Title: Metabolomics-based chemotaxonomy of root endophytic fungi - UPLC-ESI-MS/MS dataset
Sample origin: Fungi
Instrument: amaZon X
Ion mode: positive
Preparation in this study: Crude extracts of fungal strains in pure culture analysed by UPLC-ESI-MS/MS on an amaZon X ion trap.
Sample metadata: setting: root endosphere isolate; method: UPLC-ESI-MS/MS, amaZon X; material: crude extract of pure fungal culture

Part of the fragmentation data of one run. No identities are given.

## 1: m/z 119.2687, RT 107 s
116.9859 100

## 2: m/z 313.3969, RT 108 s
109.0916 100
137.0741 81
145.0576 61
151.0545 52
207.1165 48
226.0423 72
257.1728 50
269.0339 61
287.0217 47
290.3193 79
291.2380 63
293.9885 49
297.9445 51
299.0576 53

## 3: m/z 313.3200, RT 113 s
109.1116 100
117.0784 27
121.0418 28
137.1016 27
144.9999 71
151.0386 35
163.0626 60
172.2016 38
251.0156 26
257.1666 23
266.1213 21
293.1429 41
294.1851 32
296.2786 32

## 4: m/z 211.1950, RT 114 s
121.0526 25
144.8965 43
152.0519 61
155.1203 32
164.1155 100
167.8337 40
173.1153 36
174.8654 53
175.1475 67
181.0738 51
182.1154 37
187.8969 63
190.8654 33
193.8671 45

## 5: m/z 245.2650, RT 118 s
120.0895 100
155.0548 50
167.1342 22
183.0286 11
185.0501 19
186.0889 42
187.0832 20
215.0587 15
217.0798 94
223.2818 10
223.8656 13
225.0316 15
226.9830 19
227.9749 11

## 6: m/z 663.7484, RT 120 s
495.2139 26
496.2564 14
497.3629 4
551.3124 79
551.5038 8
551.7042 6
552.2792 43
553.2670 7
607.3270 100
607.6539 4
608.3094 24
608.6075 4
617.3048 4
635.4283 4

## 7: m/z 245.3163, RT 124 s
120.0133 93
129.9908 12
134.9907 16
155.1694 39
155.8965 12
167.2059 20
185.0197 61
186.1591 100
197.0225 20
217.1329 94
220.8965 13
223.9153 15
227.0219 14
242.0705 14

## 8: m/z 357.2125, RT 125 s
123.0235 18
133.0545 40
145.0423 24
163.0712 29
265.2544 21
266.3350 23
269.1469 39
283.2269 19
313.1326 47
337.1263 36
338.0320 51
338.7961 19
339.2011 100
346.9285 20

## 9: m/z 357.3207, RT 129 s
133.1196 52
144.9997 36
151.1045 30
182.0844 19
189.0654 25
207.0666 100
251.0163 67
265.2372 46
297.9645 20
312.0779 23
329.2245 22
338.0341 30
338.2251 26
339.3583 66

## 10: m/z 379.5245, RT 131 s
157.0617 61
194.9627 41
197.9958 49
252.0859 43
265.1349 53
272.0505 55
293.1468 44
334.0334 79
336.0932 53
336.9309 63
337.9385 49
343.0533 41
359.9925 50
361.2696 100

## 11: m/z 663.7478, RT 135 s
495.2927 23
496.2265 18
537.9443 5
551.2751 78
552.2738 49
593.0532 5
600.9315 7
607.3020 100
607.5898 6
608.0258 6
608.3525 37
619.2426 5
643.9414 5
646.2306 5

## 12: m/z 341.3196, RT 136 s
165.1350 74
178.0843 44
246.9310 41
265.1991 100
279.9169 72
283.9778 47
301.8970 40
312.8969 56
322.2291 76
322.9836 59
324.0731 92
325.0951 61
326.1461 45
328.8739 49
